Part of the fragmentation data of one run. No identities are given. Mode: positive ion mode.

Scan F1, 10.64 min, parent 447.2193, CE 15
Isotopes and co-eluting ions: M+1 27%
**tall [>30%]** 388.150
**medium [5-30%]** 165.079 222.133 249.143 268.135 387.164 389.152 447.217 447.226
**short [<5%]** 95.079 112.069 136.102 137.086 166.084 189.045 195.108 204.121 250.127 301.117 341.718 389.171 390.152

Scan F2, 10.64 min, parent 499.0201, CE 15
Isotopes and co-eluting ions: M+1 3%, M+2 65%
**tall [>30%]** 79.047 137.059 302.165 326.368 405.459 426.161 428.498 440.191 441.169 444.187 484.029 488.133
**medium [5-30%]** 159.091 201.099 229.109 236.110 393.952 402.176 406.829 456.037 473.730 490.270

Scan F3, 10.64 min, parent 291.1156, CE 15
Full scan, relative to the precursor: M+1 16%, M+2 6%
**tall [>30%]** 125.100 132.989 147.000 189.043 291.115
**medium [5-30%]** 67.951 77.001 92.046 109.072 111.073 125.094 142.852 171.051 171.103 187.029 189.088 190.075 193.131 215.096 232.046 235.903 236.132

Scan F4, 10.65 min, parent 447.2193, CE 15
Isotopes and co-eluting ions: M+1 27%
**tall [>30%]** 222.133 387.166 388.149 389.154
**medium [5-30%]** 112.069 119.077 137.087 146.999 165.079 223.137 249.145 267.151 268.138 388.168 390.150 447.216
**short [<5%]** 97.095 137.104 161.074 166.083 242.064 245.029

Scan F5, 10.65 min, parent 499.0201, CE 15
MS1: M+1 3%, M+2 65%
**tall [>30%]** 440.190 444.180
**medium [5-30%]** 95.075 97.096 121.095 139.090 217.033 230.108 306.148 324.167 381.168 388.146 388.154 424.139 427.811 440.100 440.183 440.211 447.124
**short [<5%]** 235.163 405.745 443.204

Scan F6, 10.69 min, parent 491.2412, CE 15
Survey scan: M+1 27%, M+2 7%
**tall [>30%]** 432.173
**medium [5-30%]** 163.100 276.140 294.148 386.167 414.163 433.171 433.179 491.242
**short [<5%]** 107.078 120.900 145.092 191.090 201.078 266.153 267.157 272.287 295.154 312.159 357.855 387.172 434.173

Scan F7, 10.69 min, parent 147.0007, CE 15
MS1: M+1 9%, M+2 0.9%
**tall [>30%]** 102.989 134.979

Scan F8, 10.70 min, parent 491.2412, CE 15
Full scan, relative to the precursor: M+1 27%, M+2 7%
**tall [>30%]** 432.173 433.175
**medium [5-30%]** 276.138 294.149 312.158 414.166 434.180 491.241
**short [<5%]** 219.088 248.145 266.156 295.150 306.058 415.166 434.168

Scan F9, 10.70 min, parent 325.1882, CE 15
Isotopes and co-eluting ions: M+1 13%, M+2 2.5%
**tall [>30%]** 266.117 266.122 325.187
**medium [5-30%]** 78.982 107.080 111.074 112.069 122.052 153.028 158.084 192.125 222.133 228.934 238.128 265.135 267.120 267.146 269.136 269.162 274.214 308.111 312.108

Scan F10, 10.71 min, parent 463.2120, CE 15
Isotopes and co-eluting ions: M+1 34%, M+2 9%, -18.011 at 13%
**tall [>30%]** 404.137 404.145 463.213
**medium [5-30%]** 96.016 121.063 152.097 154.040 192.123 266.120 267.125 274.732 280.052 317.108 328.847 345.032 361.418 367.727 371.380 391.367 405.135 414.883 445.935

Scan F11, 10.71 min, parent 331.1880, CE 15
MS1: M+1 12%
**tall [>30%]** 125.100 154.111 158.876 171.100 203.105 211.019 212.118 217.107 223.169 226.994 249.934 272.117 291.119 301.923 302.153 317.973
**medium [5-30%]** 108.035 134.122 152.105 190.112 310.142 316.153

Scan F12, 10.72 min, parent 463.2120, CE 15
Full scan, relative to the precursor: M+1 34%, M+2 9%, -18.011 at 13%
**tall [>30%]** 279.723 361.807 404.145 405.151 463.211 463.218
**medium [5-30%]** 74.091 111.071 153.078 185.079 198.901 201.233 222.135 266.109 280.137 284.131 284.901 357.036 360.247 372.123 398.785 405.141

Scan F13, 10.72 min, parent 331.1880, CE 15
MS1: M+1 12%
**tall [>30%]** 105.061 125.095 171.138 180.089 181.096 182.068 189.110 204.124 215.139 242.105 266.166 272.118 291.115 302.149 322.265
**medium [5-30%]** 84.075 112.068 127.107 142.988 231.057 293.112 293.157

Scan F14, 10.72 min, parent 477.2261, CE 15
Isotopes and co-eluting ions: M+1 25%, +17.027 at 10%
**tall [>30%]** 280.132 400.151 418.152 418.160 419.159 420.157 477.225
**medium [5-30%]** 178.111 223.081 224.114 254.119 285.084 298.139 301.276 317.182 368.851 374.139 420.173 422.921 442.016 446.129 477.232

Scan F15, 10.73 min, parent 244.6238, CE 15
**tall [>30%]** 58.034 126.081 128.828 189.046 192.127 192.965 228.922 233.155
**medium [5-30%]** 63.904 68.980 86.957 91.056 96.927 143.040 161.803 172.098 173.216 175.138 179.023 224.076 229.090 235.011

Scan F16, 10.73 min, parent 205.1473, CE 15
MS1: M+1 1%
**tall [>30%]** 111.862 117.130 126.085 146.080 152.061 161.087 178.074 187.116
**medium [5-30%]** 70.898 77.034 84.038 95.899 105.027 148.001 157.176 160.102 166.077 177.088 190.112

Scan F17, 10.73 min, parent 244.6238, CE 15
**tall [>30%]** 138.080 140.061 186.098 210.064

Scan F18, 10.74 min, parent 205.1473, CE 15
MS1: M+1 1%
**tall [>30%]** 91.019 91.048 92.043 121.054 124.084 133.092 143.106 149.045 164.095 166.058
**medium [5-30%]** 65.035 149.049 150.058 150.117 165.059 180.086

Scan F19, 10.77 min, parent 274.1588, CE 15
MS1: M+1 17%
**tall [>30%]** 78.980 144.068 145.078 148.064 178.112 188.981 189.887 195.049 198.064 198.877 215.089 215.096 246.792 247.117 255.009 264.939
**medium [5-30%]** 105.043 189.044 192.073 199.033 269.942 271.224

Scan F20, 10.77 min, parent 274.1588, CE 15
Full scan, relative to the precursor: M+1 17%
**tall [>30%]** 77.031 78.981 105.065 109.057 120.071 146.082 164.064 174.089 178.077 180.086 187.110 190.077 207.056 252.105 254.119 265.898
**medium [5-30%]** 160.102 171.138 207.012 251.845 252.112 253.108

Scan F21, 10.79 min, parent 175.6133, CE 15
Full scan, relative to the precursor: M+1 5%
**tall [>30%]** 52.936 60.015 62.951 82.071 87.983 90.029 135.969 135.994 136.070 160.863
**medium [5-30%]** 55.019 67.947 77.993 97.027 115.104

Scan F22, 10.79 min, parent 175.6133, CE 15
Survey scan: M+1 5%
**tall [>30%]** 54.349 62.692 81.633 87.371 115.247 140.058 142.694 148.103 162.450 165.646
**medium [5-30%]** 136.844 159.655

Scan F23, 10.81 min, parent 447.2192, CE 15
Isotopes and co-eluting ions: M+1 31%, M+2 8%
**tall [>30%]** 222.133 388.150 389.153
**medium [5-30%]** 109.094 112.066 137.059 165.079 194.104 249.144 268.135 387.162 387.168 388.169 390.159 447.225
**short [<5%]** 78.980 136.104 223.133 250.146 299.898 390.145 394.283

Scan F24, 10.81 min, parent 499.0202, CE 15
**tall [>30%]** 127.975 311.158 381.232 388.149 402.170 437.724 440.187 441.191 444.166 455.397
**medium [5-30%]** 99.062 135.080 152.091 173.084 180.066 244.894 273.103 306.201 313.873 387.345 389.154 453.752

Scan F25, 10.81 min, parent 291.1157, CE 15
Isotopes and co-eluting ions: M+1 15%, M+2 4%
**tall [>30%]** 125.098 291.115
**medium [5-30%]** 78.037 78.980 108.071 109.055 117.011 143.043 171.097 172.105 187.032 189.046 206.115 210.977 265.175 265.288
**short [<5%]** 124.066 134.087 187.027 214.038 223.171 232.080

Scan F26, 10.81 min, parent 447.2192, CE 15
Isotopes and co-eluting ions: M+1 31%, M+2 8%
**tall [>30%]** 222.133 388.149
**medium [5-30%]** 137.087 165.079 194.103 223.135 387.165 388.170 389.150 389.167 390.129 390.151 447.213 447.224
**short [<5%]** 84.039 97.095 124.068 136.064 164.098 249.145 250.145 268.136

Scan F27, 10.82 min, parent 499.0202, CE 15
**tall [>30%]** 99.060 197.103 213.957 219.128 260.836 277.176 278.172 320.174 355.104 384.251 386.090 387.170 388.145 440.185 440.197 441.173 444.172 476.149
**medium [5-30%]** 209.027 291.976 345.132 405.090

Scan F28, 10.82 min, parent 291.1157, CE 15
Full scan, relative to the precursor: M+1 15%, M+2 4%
**tall [>30%]** 125.099 291.113
**medium [5-30%]** 68.045 78.977 81.055 81.065 97.060 110.092 126.105 143.044 162.113 171.100 187.027 188.033 189.042 214.037 233.118 236.988 281.129
**short [<5%]** 117.105 132.988 204.998

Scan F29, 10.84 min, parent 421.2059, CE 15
**tall [>30%]** 224.112 362.136
**medium [5-30%]** 51.980 58.048 94.059 167.057 170.000 224.076 225.111 232.207 264.770 277.729 279.150 316.150 316.288 323.266 346.274 364.130 370.680 377.719 392.213 411.493

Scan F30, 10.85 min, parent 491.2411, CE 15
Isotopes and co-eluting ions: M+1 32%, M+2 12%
**tall [>30%]** 432.173 491.241
**medium [5-30%]** 181.008 191.092 276.139 294.148 386.167 414.165 433.170 433.179 434.168
**short [<5%]** 145.091 163.102 164.104 208.262 220.119 248.146 266.157 381.159 414.154 420.375 434.180

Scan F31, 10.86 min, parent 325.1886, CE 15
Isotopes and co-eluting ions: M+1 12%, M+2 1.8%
**tall [>30%]** 266.119
**medium [5-30%]** 80.052 98.073 108.087 111.072 133.082 134.089 137.087 149.085 166.114 174.127 178.113 210.100 222.129 238.125 248.109 249.112 250.127 267.123 268.130 283.090 325.191

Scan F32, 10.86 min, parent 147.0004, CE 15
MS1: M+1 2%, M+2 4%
**tall [>30%]** 71.879 85.984

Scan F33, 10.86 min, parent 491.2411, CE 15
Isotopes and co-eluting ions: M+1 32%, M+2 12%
**tall [>30%]** 432.173 433.176 491.242
**medium [5-30%]** 276.139 294.148 414.168 434.170
**short [<5%]** 119.078 145.092 163.100 191.094 210.107 219.088 266.154 277.141 295.156 378.149 386.165 386.171 431.167 434.068 434.181

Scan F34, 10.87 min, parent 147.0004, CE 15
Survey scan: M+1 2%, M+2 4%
**tall [>30%]** 129.797

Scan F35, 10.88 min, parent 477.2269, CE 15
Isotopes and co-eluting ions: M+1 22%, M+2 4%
**tall [>30%]** 418.157 419.161
**medium [5-30%]** 150.089 222.098 224.111 247.782 267.149 280.134 282.108 308.050 381.941 386.284 400.147 401.150 405.886 418.165 420.168 421.161 423.222 440.982 471.506 477.224

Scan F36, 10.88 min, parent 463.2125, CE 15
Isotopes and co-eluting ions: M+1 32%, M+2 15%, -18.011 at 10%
**tall [>30%]** 404.142 463.210
**medium [5-30%]** 128.061 137.087 143.110 147.000 153.080 154.080 180.084 210.097 266.126 284.019 284.127 289.130 342.130 350.101 405.144 405.159 406.151 406.160 431.901 454.823

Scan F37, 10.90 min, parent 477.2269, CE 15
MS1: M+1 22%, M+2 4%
**tall [>30%]** 418.158
**medium [5-30%]** 121.093 135.071 151.067 171.135 222.101 252.141 273.061 280.129 341.128 385.095 400.153 419.154 419.172 420.166 422.233 428.025 441.416 477.224 477.232
**short [<5%]** 150.119 404.151

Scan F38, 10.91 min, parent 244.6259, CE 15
**tall [>30%]** 72.953 95.963 105.015 106.067 120.995 122.091 124.065 138.081 175.129 189.046 192.967 207.019 224.079 236.123
**medium [5-30%]** 187.874 215.768

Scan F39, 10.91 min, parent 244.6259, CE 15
**tall [>30%]** 108.882 177.944
**medium [5-30%]** 57.068 94.046 96.074 107.062 110.054 140.999 198.110 229.030 238.129

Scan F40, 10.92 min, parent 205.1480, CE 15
**tall [>30%]** 100.068 118.878 121.058 128.045 148.006 166.886 173.070 178.072 187.779 191.146
**medium [5-30%]** 93.064 96.903 106.895 110.055 136.030 143.049 143.107 143.820 143.939 149.048 176.111 189.045

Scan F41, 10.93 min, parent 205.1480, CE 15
**tall [>30%]** 79.049 143.107 146.179 164.059
**medium [5-30%]** 65.035 82.060 91.047 93.065 106.993 109.059 117.132 121.055 146.078 150.079 158.148 178.068 178.073 178.108 189.043

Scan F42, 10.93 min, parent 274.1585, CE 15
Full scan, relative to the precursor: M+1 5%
**tall [>30%]** 77.033 103.853 123.995 152.966 161.909 183.034 191.113 211.977 216.094 224.112 238.124 239.162 243.143 252.106 259.298 261.145
**medium [5-30%]** 149.048 180.084 225.112 234.100 237.145 239.099

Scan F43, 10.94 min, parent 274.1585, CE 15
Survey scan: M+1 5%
**tall [>30%]** 74.091 78.979 93.064 95.079 96.039 112.069 121.056 122.024 123.076 125.075 149.047 155.077 155.084 176.096 178.108 199.010 205.124 221.998 234.092 242.888 252.110 258.096

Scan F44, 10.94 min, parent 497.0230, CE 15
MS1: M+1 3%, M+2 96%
**tall [>30%]** 76.893 99.064 142.949 225.085 263.184 276.184 345.225 350.842 370.680 389.404 396.032 397.716 401.121 401.805 421.384 430.128 434.425 440.196 441.159 441.191 468.802 493.912

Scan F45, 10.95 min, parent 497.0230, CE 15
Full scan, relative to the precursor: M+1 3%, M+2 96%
**tall [>30%]** 167.078 435.682 440.189 441.183
**medium [5-30%]** 179.108 183.025 194.879 238.128 338.352 350.429 360.028 363.883 367.388 370.193 382.095 411.847 425.009 441.173 467.188 472.249 483.003 490.520

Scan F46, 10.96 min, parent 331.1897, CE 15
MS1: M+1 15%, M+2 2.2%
**tall [>30%]** 125.099 161.132 291.118
**medium [5-30%]** 85.074 109.989 145.090 145.190 151.933 161.052 167.031 167.115 170.086 201.903 203.110 213.054 223.104 249.135 252.115 268.040 302.152 316.945 328.349

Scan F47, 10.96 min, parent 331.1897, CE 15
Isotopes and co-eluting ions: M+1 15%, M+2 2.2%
**tall [>30%]** 100.915 125.098 126.101 291.114
**medium [5-30%]** 84.041 95.045 109.058 117.131 152.099 171.100 188.974 189.110 220.097 224.917 249.076 250.124 256.084 265.999 272.825 273.132 276.901 302.157

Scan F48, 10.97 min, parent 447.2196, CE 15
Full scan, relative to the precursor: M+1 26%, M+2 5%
**tall [>30%]** 222.132 387.166 388.151 389.154
**medium [5-30%]** 165.079 194.104 223.136 249.144 388.172 390.151 447.220
**short [<5%]** 109.034 119.077 123.036 164.098 165.098 211.834 268.138 338.252 352.421 359.702 389.171

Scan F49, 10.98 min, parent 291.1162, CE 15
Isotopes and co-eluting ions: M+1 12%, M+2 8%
**tall [>30%]** 125.099
**medium [5-30%]** 78.979 81.064 84.075 91.046 96.050 106.056 126.103 145.021 145.093 147.000 147.005 175.856 187.027 189.043 207.057 223.788 224.080 291.116
**short [<5%]** 107.116 125.129 283.209

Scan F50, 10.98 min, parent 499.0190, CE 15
**tall [>30%]** 403.175 440.186 441.169 441.177 444.169
**medium [5-30%]** 99.058 138.080 159.105 165.103 174.090 175.055 184.032 191.166 215.142 263.060 306.151 379.102 388.146 407.390 419.343 440.199 443.199

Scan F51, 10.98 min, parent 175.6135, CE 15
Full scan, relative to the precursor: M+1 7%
**tall [>30%]** 57.959 120.303 131.052 172.903

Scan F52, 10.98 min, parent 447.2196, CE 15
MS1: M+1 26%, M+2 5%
**tall [>30%]** 222.133 388.149 447.219
**medium [5-30%]** 164.094 165.079 193.120 194.106 221.144 249.141 250.147 268.138 387.166 389.151 389.159 390.152
**short [<5%]** 78.995 97.094 136.102 165.101 223.136 388.176 389.172

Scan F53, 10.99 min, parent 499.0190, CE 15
**tall [>30%]** 191.081 345.128 440.178 440.186 441.176 441.190 441.201 442.183 444.171 444.182
**medium [5-30%]** 166.070 191.100 206.105 248.109 280.134 317.124 388.150 402.084 407.093 441.168 443.199 480.044

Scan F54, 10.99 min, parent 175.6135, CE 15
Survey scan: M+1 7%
**tall [>30%]** 65.059 117.129 147.067

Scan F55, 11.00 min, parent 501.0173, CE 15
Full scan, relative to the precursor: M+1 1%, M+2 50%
**tall [>30%]** 175.120 444.167 444.176 444.190 445.149 445.185 446.183 449.683
**medium [5-30%]** 91.101 152.097 157.018 165.078 189.045 222.131 301.900 306.143 325.200 343.912 423.822 445.171 449.340 489.111

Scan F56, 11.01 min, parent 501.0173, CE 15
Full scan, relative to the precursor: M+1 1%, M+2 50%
**tall [>30%]** 98.052 167.087 219.128 222.136 322.043 356.107 358.289 388.151 410.076 441.184 444.169 444.182 444.191 445.181
**medium [5-30%]** 131.107 194.099 232.256 306.145 349.082 380.707 417.032 442.169

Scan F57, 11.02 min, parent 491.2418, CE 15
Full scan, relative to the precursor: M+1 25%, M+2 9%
**tall [>30%]** 432.172 491.242
**medium [5-30%]** 163.100 266.153 276.140 294.142 294.151 414.164 433.175 434.179
**short [<5%]** 63.092 119.077 138.082 145.089 173.084 295.155 296.155 312.161 386.169 421.378 434.164 437.001

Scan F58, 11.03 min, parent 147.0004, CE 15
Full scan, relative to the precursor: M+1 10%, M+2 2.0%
**tall [>30%]** 126.113

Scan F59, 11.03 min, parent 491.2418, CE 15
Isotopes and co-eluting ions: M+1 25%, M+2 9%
**tall [>30%]** 432.172 491.241
**medium [5-30%]** 276.140 294.149 433.175
**short [<5%]** 107.078 121.056 145.093 163.100 166.078 173.082 191.096 208.120 248.147 266.158 277.143 295.151 312.158 386.169 414.164 415.169 434.173

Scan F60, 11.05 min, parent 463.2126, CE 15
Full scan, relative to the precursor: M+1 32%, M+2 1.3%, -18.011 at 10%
**tall [>30%]** 404.144
**medium [5-30%]** 107.079 111.073 112.051 180.094 218.068 238.125 241.039 284.128 324.141 363.254 405.141 406.123 406.212 407.145 413.822 418.890 459.417 463.211
**short [<5%]** 180.089 218.103 359.049

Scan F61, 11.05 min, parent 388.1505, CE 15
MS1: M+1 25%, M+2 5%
**tall [>30%]** 139.075 194.104 222.133 328.132 388.145 388.156
**medium [5-30%]** 95.040 109.096 112.069 123.033 137.088 146.085 149.010 164.095 166.083 276.142 327.169 333.153 335.167 340.786 342.132 346.107

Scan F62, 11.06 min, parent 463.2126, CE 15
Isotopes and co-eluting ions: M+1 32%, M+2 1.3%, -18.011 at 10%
**tall [>30%]** 266.119 404.144 405.148 463.209
**medium [5-30%]** 111.073 120.989 128.061 135.072 153.079 154.042 154.076 161.175 188.062 192.091 238.127 259.044 267.125 286.171 362.175 388.148 406.159 463.219

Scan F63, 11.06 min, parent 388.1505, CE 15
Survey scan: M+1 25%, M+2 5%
**tall [>30%]** 222.133 251.158 371.113 388.148
**medium [5-30%]** 81.063 109.059 120.079 121.091 123.035 136.100 149.015 164.099 220.149 223.135 224.081 250.142 261.176 268.127 291.113 301.157 323.129 365.817

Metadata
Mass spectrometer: Waters SYNAPT G2-S
